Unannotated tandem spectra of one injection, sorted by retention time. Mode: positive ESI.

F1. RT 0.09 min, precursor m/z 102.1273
```text
60.042   100%
60.079   21%
```

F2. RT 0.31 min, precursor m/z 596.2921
```text
155.059   35%
173.070   58%
217.093   70%
235.106   9%
345.132   28%
389.157   41%
433.178   89%
451.191   25%
561.218   100%
579.229   33%
```

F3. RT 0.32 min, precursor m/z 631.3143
```text
155.069   47%
173.080   49%
217.106   84%
345.154   24%
389.180   44%
433.206   100%
477.232   17%
561.255   63%
579.267   17%
596.291   94%
```

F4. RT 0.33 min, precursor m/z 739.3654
```text
155.070   56%
173.080   62%
217.107   83%
338.051   34%
345.156   27%
389.180   48%
433.207   100%
477.234   26%
649.306   71%
693.336   42%
```

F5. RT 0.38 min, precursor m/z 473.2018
```text
112.895   42%
136.939   21%
210.871   5%
218.942   9%
234.915   4%
276.900   6%
292.875   100%
308.848   7%
316.919   10%
374.880   5%
```

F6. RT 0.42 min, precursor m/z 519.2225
```text
187.098   6%
189.096   6%
397.041   13%
399.037   7%
471.034   3%
471.161   39%
509.008   88%
519.219   100%
```

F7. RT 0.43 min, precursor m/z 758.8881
```text
218.942   9%
300.946   14%
316.919   16%
480.925   19%
562.926   12%
578.903   21%
660.910   8%
687.257   100%
742.906   14%
758.880   22%
```

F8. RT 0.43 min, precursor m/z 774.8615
```text
218.942   23%
300.946   32%
316.919   52%
480.923   38%
496.899   41%
578.900   53%
594.879   38%
687.262   100%
758.885   37%
774.858   41%
```

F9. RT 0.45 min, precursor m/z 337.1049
```text
136.939   45%
138.936   6%
160.902   4%
218.943   46%
234.917   21%
256.975   7%
316.922   12%
317.096   6%
317.132   15%
337.104   100%
```

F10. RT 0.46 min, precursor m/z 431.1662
```text
136.940   59%
218.942   37%
234.916   55%
300.946   19%
316.921   56%
332.892   23%
371.003   19%
414.897   19%
415.199   37%
431.167   100%
```

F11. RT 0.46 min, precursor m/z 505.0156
```text
151.121   3%
187.099   13%
234.925   2%
285.076   3%
316.923   4%
395.045   15%
415.197   3%
431.168   12%
431.210   2%
505.015   100%
```

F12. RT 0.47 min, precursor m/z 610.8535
```text
176.873   11%
395.045   16%
535.149   17%
535.173   63%
535.205   14%
547.174   30%
550.887   9%
563.245   100%
563.312   12%
563.364   19%
```

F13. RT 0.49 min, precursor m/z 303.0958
```text
94.931   9%
136.938   7%
138.937   12%
160.902   3%
235.003   3%
235.167   4%
252.133   9%
277.083   100%
```

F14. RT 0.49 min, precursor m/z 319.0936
```text
94.928   13%
136.939   23%
138.937   60%
160.897   17%
220.940   26%
236.912   15%
277.082   97%
303.096   24%
303.115   57%
319.097   100%
```

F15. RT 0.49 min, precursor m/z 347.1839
```text
264.975   9%
277.080   10%
303.032   17%
303.098   8%
303.118   7%
319.050   10%
319.094   46%
319.130   10%
319.226   6%
347.184   100%
```

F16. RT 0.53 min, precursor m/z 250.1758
```text
69.079   5%
129.078   6%
163.075   76%
239.125   3%
239.134   13%
250.177   100%
```

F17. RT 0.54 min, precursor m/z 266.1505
```text
59.050   5%
231.157   4%
249.110   5%
250.176   11%
260.270   4%
261.063   11%
261.108   100%
266.149   48%
```

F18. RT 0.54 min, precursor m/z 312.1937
```text
119.083   15%
149.021   20%
227.172   13%
250.172   33%
261.109   83%
261.127   27%
266.149   100%
277.211   19%
295.227   15%
312.194   82%
```

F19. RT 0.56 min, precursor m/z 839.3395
```text
425.136   24%
453.168   100%
839.341   11%
```

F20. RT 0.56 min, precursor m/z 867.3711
```text
453.167   100%
454.059   5%
454.246   5%
454.383   4%
454.558   12%
454.723   5%
454.882   3%
867.372   23%
```

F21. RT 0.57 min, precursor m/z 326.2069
```text
133.103   5%
151.153   7%
175.149   42%
193.160   32%
211.167   15%
211.197   20%
228.193   41%
228.227   5%
266.148   5%
326.209   100%
```

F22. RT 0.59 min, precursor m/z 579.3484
```text
437.190   2%
453.164   3%
475.149   10%
502.314   22%
519.182   3%
541.390   7%
558.144   2%
558.314   5%
558.419   23%
579.349   100%
```

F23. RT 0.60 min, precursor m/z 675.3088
```text
437.193   61%
453.167   14%
475.147   7%
502.317   5%
541.392   3%
558.325   3%
558.422   7%
579.349   100%
675.310   5%
```

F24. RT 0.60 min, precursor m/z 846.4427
```text
119.086   13%
135.081   5%
281.139   11%
415.210   100%
432.237   46%
846.441   27%
```

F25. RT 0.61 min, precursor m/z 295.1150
```text
123.075   5%
133.063   100%
136.934   41%
249.226   30%
295.115   48%
```

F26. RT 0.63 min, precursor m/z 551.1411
```text
415.214   3%
416.212   5%
453.166   100%
456.172   13%
514.317   11%
516.328   27%
551.141   9%
```

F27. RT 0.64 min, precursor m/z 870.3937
```text
437.193   21%
453.167   18%
454.171   37%
455.169   100%
456.171   74%
```

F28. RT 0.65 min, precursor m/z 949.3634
```text
453.166   77%
454.170   37%
455.168   100%
456.168   84%
535.169   13%
867.364   4%
870.377   19%
889.352   5%
949.375   12%
```

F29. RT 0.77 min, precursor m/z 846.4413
```text
119.086   9%
281.139   6%
415.213   100%
432.239   27%
846.443   12%
```

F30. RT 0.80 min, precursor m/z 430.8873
```text
98.985   24%
119.086   36%
133.064   10%
135.080   13%
208.953   33%
210.950   15%
318.923   19%
320.920   38%
415.212   79%
430.888   100%
```

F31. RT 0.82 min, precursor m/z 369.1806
```text
55.057   4%
83.049   18%
133.063   3%
175.012   5%
257.057   12%
257.078   4%
313.119   100%
352.276   10%
369.184   60%
```

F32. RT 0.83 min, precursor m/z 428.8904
```text
98.985   11%
119.084   12%
149.023   8%
208.951   23%
313.120   68%
318.922   17%
369.180   100%
386.210   12%
391.165   69%
428.888   44%
```

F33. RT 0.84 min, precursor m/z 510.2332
```text
331.129   6%
387.195   4%
395.101   6%
433.154   4%
451.164   21%
453.167   100%
493.210   23%
510.240   4%
```

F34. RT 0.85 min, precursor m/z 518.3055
```text
119.085   52%
331.132   29%
395.102   34%
415.211   96%
433.153   22%
451.165   100%
453.167   70%
493.210   78%
501.283   47%
518.313   33%
```

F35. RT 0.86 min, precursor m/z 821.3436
```text
391.162   3%
407.137   11%
407.182   28%
437.193   100%
453.167   85%
805.365   15%
821.342   8%
```

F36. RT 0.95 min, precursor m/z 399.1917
```text
83.050   9%
119.086   48%
128.060   6%
129.066   4%
199.064   5%
227.043   6%
287.069   30%
343.131   100%
356.975   9%
399.196   51%
```

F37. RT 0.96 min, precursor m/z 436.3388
```text
119.085   7%
133.065   9%
281.138   12%
359.296   8%
383.298   7%
398.203   12%
401.309   10%
415.212   100%
419.314   16%
436.341   15%
```

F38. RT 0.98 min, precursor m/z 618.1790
```text
184.071   2%
486.302   3%
495.214   42%
495.326   4%
558.167   2%
559.167   10%
616.201   2%
618.182   100%
```

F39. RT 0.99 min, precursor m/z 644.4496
```text
230.248   47%
459.278   4%
495.216   7%
559.170   17%
618.183   100%
644.456   16%
```

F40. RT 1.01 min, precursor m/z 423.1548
```text
175.013   1%
293.030   4%
294.032   1%
346.020   2%
349.097   16%
350.102   4%
405.159   13%
406.163   5%
423.156   100%
```

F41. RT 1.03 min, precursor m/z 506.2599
```text
133.065   17%
184.072   9%
251.126   43%
279.123   10%
385.202   11%
413.193   10%
430.256   71%
430.299   10%
447.191   16%
506.264   100%
```

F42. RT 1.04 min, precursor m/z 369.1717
```text
133.066   7%
145.100   7%
170.104   3%
173.092   9%
219.096   7%
254.250   25%
272.258   100%
278.098   4%
299.124   9%
299.255   22%
```

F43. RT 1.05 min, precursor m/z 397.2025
```text
119.084   62%
133.067   9%
263.127   29%
272.254   30%
278.092   14%
337.177   16%
355.105   7%
372.129   9%
372.309   100%
372.338   15%
```

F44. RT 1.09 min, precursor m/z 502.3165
```text
88.113   5%
119.087   3%
184.073   36%
476.309   9%
494.323   100%
502.316   15%
```

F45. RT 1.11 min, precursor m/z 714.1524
```text
184.073   69%
550.330   7%
568.338   100%
610.139   9%
672.139   42%
714.150   32%
```

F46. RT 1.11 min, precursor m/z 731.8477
```text
568.339   32%
610.136   18%
614.183   13%
616.175   6%
642.126   4%
672.140   100%
672.229   5%
690.148   5%
714.149   51%
714.823   26%
```

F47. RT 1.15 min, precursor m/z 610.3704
```text
184.072   8%
385.269   6%
407.253   9%
531.247   59%
544.336   14%
590.319   100%
610.363   11%
```

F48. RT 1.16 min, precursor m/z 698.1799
```text
184.074   9%
407.253   9%
521.137   8%
531.246   50%
544.343   14%
590.321   94%
610.361   10%
638.164   10%
656.169   100%
698.177   60%
```

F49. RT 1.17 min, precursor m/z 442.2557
```text
119.084   18%
135.083   22%
263.126   25%
283.174   16%
397.198   68%
398.205   100%
398.324   62%
423.325   10%
440.361   48%
442.256   25%
```

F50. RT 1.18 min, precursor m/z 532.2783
```text
104.108   4%
146.985   4%
184.071   5%
311.256   5%
457.231   62%
473.206   13%
478.323   15%
512.333   12%
516.306   100%
532.281   64%
```

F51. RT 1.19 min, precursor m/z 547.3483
```text
184.073   35%
185.076   20%
186.077   23%
457.234   27%
473.200   12%
512.339   8%
516.305   50%
529.333   9%
532.277   70%
547.348   100%
```

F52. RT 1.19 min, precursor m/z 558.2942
```text
162.955   5%
184.073   6%
185.077   4%
186.076   3%
499.222   20%
512.345   2%
516.309   5%
532.279   9%
547.348   20%
558.294   100%
```

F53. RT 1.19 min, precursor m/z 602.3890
```text
184.073   40%
499.228   5%
523.220   24%
526.324   4%
544.338   100%
558.294   21%
582.294   84%
602.395   9%
```

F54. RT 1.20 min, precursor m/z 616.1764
```text
498.151   1%
523.217   1%
544.337   5%
547.221   7%
557.161   11%
582.292   2%
606.293   23%
614.200   1%
616.176   100%
```

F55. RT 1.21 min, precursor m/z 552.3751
```text
184.073   34%
185.076   13%
186.078   9%
494.325   11%
526.294   4%
528.333   7%
545.344   3%
546.345   100%
```

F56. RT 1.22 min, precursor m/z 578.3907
```text
146.982   5%
184.072   18%
361.275   4%
383.257   9%
507.247   62%
520.339   33%
546.342   4%
566.320   100%
578.391   4%
```

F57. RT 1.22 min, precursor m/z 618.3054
```text
184.073   45%
451.163   6%
502.258   10%
507.246   50%
520.341   76%
558.289   18%
559.168   9%
566.321   100%
578.392   10%
618.308   97%
```

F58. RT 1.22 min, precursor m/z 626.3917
```text
184.073   19%
507.244   14%
520.338   22%
558.287   9%
559.166   11%
566.318   31%
568.339   100%
618.181   53%
618.308   67%
626.383   7%
```

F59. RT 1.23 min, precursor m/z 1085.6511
```text
184.074   5%
520.339   12%
542.318   6%
544.340   13%
566.321   5%
1063.672   100%
1085.653   63%
```

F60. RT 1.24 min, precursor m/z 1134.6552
```text
544.341   9%
566.325   5%
567.321   5%
582.295   9%
583.300   6%
590.322   6%
591.323   5%
1087.667   81%
1126.627   47%
1134.657   100%
```

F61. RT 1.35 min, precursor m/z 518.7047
```text
184.073   34%
464.311   9%
473.197   4%
482.324   100%
```

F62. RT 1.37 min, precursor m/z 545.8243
```text
86.097   4%
104.107   16%
105.110   4%
124.999   8%
184.073   100%
185.076   22%
186.077   4%
523.347   7%
527.332   28%
528.336   6%
```

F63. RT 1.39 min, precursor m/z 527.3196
```text
124.999   10%
184.073   100%
337.273   6%
386.275   13%
502.328   21%
509.284   8%
520.339   29%
```

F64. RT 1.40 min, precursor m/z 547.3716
```text
104.107   3%
125.000   4%
184.073   100%
185.076   26%
186.077   8%
337.273   4%
483.247   69%
529.341   13%
542.320   89%
```

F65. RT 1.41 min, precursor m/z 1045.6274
```text
520.338   45%
544.339   33%
1039.671   100%
1045.628   24%
```

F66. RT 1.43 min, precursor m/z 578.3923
```text
184.073   13%
451.162   3%
499.221   9%
502.327   5%
518.320   5%
520.339   100%
558.294   40%
578.392   10%
```

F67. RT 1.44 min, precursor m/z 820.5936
```text
133.086   3%
177.111   2%
184.073   4%
502.328   2%
518.322   3%
520.339   41%
558.296   4%
578.390   3%
635.386   11%
820.599   100%
```

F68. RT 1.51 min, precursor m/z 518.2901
```text
146.981   21%
313.273   33%
459.247   100%
```

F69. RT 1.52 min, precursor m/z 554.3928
```text
184.072   33%
313.272   5%
459.246   13%
478.327   4%
496.338   100%
518.319   24%
554.391   9%
```

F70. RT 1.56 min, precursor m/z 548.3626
```text
104.107   2%
184.073   28%
185.076   6%
186.078   4%
461.252   3%
502.330   6%
520.339   59%
530.350   6%
548.361   100%
```

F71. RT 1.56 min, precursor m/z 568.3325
```text
104.108   3%
184.072   14%
185.075   2%
363.287   2%
509.264   28%
520.341   8%
530.347   5%
548.360   61%
550.327   3%
568.338   100%
```

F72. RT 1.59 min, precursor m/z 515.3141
```text
104.106   5%
184.073   27%
185.075   13%
186.077   9%
313.273   3%
478.324   9%
480.333   15%
498.343   100%
```

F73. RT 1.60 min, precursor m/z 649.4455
```text
371.228   6%
556.440   24%
559.618   5%
561.395   100%
649.448   65%
```

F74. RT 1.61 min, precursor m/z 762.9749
```text
104.107   20%
478.328   15%
496.343   8%
510.362   5%
515.313   40%
534.296   11%
556.440   6%
561.397   42%
649.449   100%
762.979   87%
```

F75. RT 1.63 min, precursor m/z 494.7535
```text
104.106   5%
184.070   100%
477.226   10%
478.334   31%
```

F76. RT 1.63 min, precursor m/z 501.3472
```text
184.074   16%
186.088   9%
188.075   7%
496.335   55%
501.351   100%
```

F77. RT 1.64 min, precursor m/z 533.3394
```text
327.200   6%
386.061   2%
387.287   48%
495.387   3%
510.297   6%
512.414   16%
528.307   49%
533.344   100%
```

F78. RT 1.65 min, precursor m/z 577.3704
```text
184.073   20%
552.345   9%
570.354   63%
577.370   100%
```

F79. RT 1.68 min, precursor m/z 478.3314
```text
133.084   3%
177.110   6%
283.174   63%
405.120   4%
419.255   5%
451.362   25%
454.288   3%
461.185   10%
468.389   100%
478.327   93%
```

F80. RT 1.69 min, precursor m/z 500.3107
```text
184.073   13%
185.076   7%
186.076   11%
283.174   7%
405.117   6%
451.364   6%
461.182   10%
468.391   25%
478.328   100%
482.338   11%
```

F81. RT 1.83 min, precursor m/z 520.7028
```text
104.107   8%
125.000   5%
184.073   100%
461.255   7%
492.346   5%
496.340   3%
502.329   14%
510.356   76%
```

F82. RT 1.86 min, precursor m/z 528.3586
```text
104.108   5%
195.123   32%
338.210   3%
363.312   24%
380.334   12%
425.258   3%
469.289   33%
487.202   4%
510.300   3%
528.360   100%
```

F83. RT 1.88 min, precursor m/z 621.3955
```text
146.981   3%
184.072   4%
339.290   10%
485.263   100%
544.337   60%
```

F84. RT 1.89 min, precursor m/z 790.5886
```text
133.085   4%
177.112   4%
459.279   26%
591.362   5%
658.509   100%
790.589   56%
```

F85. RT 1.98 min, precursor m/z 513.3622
```text
124.999   7%
184.073   100%
327.291   7%
433.272   3%
457.152   10%
492.345   23%
510.356   87%
513.365   23%
```

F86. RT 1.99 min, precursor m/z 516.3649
```text
184.074   26%
327.288   10%
457.153   60%
457.293   26%
492.348   31%
495.360   10%
510.353   100%
513.217   16%
513.365   76%
516.365   91%
```

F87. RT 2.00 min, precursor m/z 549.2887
```text
104.107   8%
133.086   5%
184.073   45%
185.077   10%
327.202   49%
490.242   7%
509.406   9%
526.432   100%
531.365   19%
532.279   9%
```

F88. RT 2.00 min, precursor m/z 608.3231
```text
104.107   4%
184.073   12%
463.216   3%
492.274   7%
526.433   4%
531.362   9%
548.303   9%
549.316   20%
549.373   100%
608.324   98%
```

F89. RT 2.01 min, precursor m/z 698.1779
```text
415.255   28%
521.139   3%
532.341   4%
597.463   4%
614.178   6%
614.485   100%
656.171   29%
698.182   14%
```

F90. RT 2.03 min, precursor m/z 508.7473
```text
104.107   6%
124.999   3%
133.085   6%
177.111   7%
184.073   13%
283.176   64%
465.380   21%
482.361   96%
482.405   100%
```

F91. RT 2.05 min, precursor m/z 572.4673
```text
133.086   4%
184.073   21%
372.230   8%
373.232   9%
489.234   7%
530.361   10%
531.273   13%
548.311   23%
548.370   100%
572.465   54%
```

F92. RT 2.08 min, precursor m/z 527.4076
```text
89.060   10%
133.085   23%
134.089   7%
177.111   10%
178.115   4%
327.201   60%
328.204   60%
487.360   100%
510.187   8%
510.406   21%
```

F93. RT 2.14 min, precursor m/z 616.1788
```text
498.151   1%
557.165   13%
589.327   32%
616.177   100%
```

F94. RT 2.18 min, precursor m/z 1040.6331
```text
508.377   4%
509.379   6%
510.357   100%
553.256   26%
618.182   10%
618.380   45%
1040.629   16%
```

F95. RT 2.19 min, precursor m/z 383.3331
```text
119.087   7%
147.020   7%
165.031   6%
321.027   15%
331.217   14%
377.092   24%
377.199   6%
377.266   100%
377.301   18%
383.332   47%
```

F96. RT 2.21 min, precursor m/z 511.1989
```text
184.074   6%
379.097   5%
435.159   3%
443.332   4%
455.137   27%
482.404   4%
491.223   7%
493.350   2%
508.376   33%
511.201   100%
```

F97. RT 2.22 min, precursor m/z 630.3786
```text
119.085   8%
263.127   14%
307.117   4%
397.203   10%
411.183   8%
531.272   85%
553.256   45%
576.331   100%
630.381   32%
```

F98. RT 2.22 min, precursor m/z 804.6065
```text
133.087   6%
397.203   12%
411.180   5%
531.272   34%
553.254   33%
576.331   55%
591.357   11%
630.379   48%
630.509   18%
804.597   100%
```

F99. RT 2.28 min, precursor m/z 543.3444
```text
184.073   94%
185.076   22%
186.077   28%
341.306   10%
457.152   11%
506.362   20%
510.189   8%
524.370   51%
527.169   14%
527.379   100%
```

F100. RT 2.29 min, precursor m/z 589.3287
```text
59.062   17%
341.305   8%
487.279   15%
503.254   15%
546.352   29%
562.323   68%
589.327   100%
```

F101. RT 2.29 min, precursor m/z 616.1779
```text
341.306   1%
487.278   2%
498.150   2%
503.250   2%
546.353   3%
557.165   11%
562.325   9%
589.326   24%
589.427   31%
616.177   100%
```

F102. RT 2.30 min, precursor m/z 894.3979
```text
521.136   3%
573.418   7%
594.166   4%
616.175   3%
628.500   10%
633.454   41%
638.156   5%
656.171   65%
693.457   51%
894.397   100%
```

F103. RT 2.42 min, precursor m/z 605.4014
```text
177.113   1%
327.202   16%
523.423   3%
540.447   41%
605.402   100%
```

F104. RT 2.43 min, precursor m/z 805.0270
```text
104.107   5%
506.362   4%
513.810   1%
524.371   3%
538.388   1%
543.344   8%
543.847   2%
605.401   20%
802.452   1%
805.028   100%
```

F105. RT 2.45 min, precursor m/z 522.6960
```text
104.107   12%
124.999   5%
184.073   100%
339.288   5%
477.228   4%
504.344   21%
506.358   8%
520.686   3%
```

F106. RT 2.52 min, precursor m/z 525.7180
```text
86.098   4%
104.108   20%
105.111   6%
125.000   7%
184.074   100%
185.077   33%
342.309   7%
507.365   59%
523.698   6%
```

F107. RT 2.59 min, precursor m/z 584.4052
```text
219.174   100%
220.177   51%
```

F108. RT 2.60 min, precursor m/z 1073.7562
```text
337.024   15%
393.086   15%
469.117   12%
524.370   4%
525.180   48%
550.387   4%
581.242   100%
637.305   46%
1073.749   58%
```

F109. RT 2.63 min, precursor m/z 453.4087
```text
89.060   7%
133.085   18%
134.088   4%
177.111   6%
195.121   5%
239.149   100%
240.152   33%
435.367   33%
436.370   32%
```

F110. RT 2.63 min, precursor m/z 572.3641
```text
104.107   2%
239.148   6%
240.152   5%
367.323   2%
435.369   5%
436.369   9%
452.393   6%
453.396   20%
513.295   35%
572.369   100%
```

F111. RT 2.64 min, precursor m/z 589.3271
```text
59.062   15%
263.127   9%
397.202   10%
411.177   9%
513.292   7%
531.273   100%
572.371   11%
576.329   53%
576.402   13%
589.325   48%
```

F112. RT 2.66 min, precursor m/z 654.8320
```text
337.024   8%
393.087   8%
469.117   4%
525.180   24%
526.184   9%
581.241   81%
582.246   36%
637.304   97%
638.308   100%
```

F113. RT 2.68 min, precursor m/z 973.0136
```text
581.243   15%
582.246   6%
637.304   100%
638.309   57%
639.313   7%
654.332   27%
655.336   16%
```

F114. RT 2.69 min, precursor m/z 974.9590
```text
581.242   19%
582.244   7%
637.305   100%
638.309   36%
639.312   9%
654.330   14%
659.287   45%
660.287   8%
972.986   8%
974.962   13%
```

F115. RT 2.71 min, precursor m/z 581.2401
```text
337.023   8%
355.284   9%
371.243   10%
399.275   11%
525.182   19%
525.377   13%
538.387   8%
560.369   9%
560.414   12%
581.243   100%
```

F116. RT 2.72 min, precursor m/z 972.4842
```text
581.244   12%
637.306   100%
638.311   18%
654.333   27%
655.336   5%
695.358   4%
972.485   9%
```

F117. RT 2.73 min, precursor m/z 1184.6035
```text
397.201   5%
531.275   100%
548.301   7%
581.244   5%
637.306   26%
654.329   6%
972.485   4%
972.987   3%
1184.602   45%
```

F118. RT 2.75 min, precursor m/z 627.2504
```text
184.074   3%
268.303   3%
269.299   2%
397.200   12%
397.270   4%
407.308   3%
517.279   11%
554.223   2%
610.283   15%
627.250   100%
```

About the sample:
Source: Mus musculus
Time: 10 months
Treatment: maternal Western diet plus BPA
Material: plasma
Project: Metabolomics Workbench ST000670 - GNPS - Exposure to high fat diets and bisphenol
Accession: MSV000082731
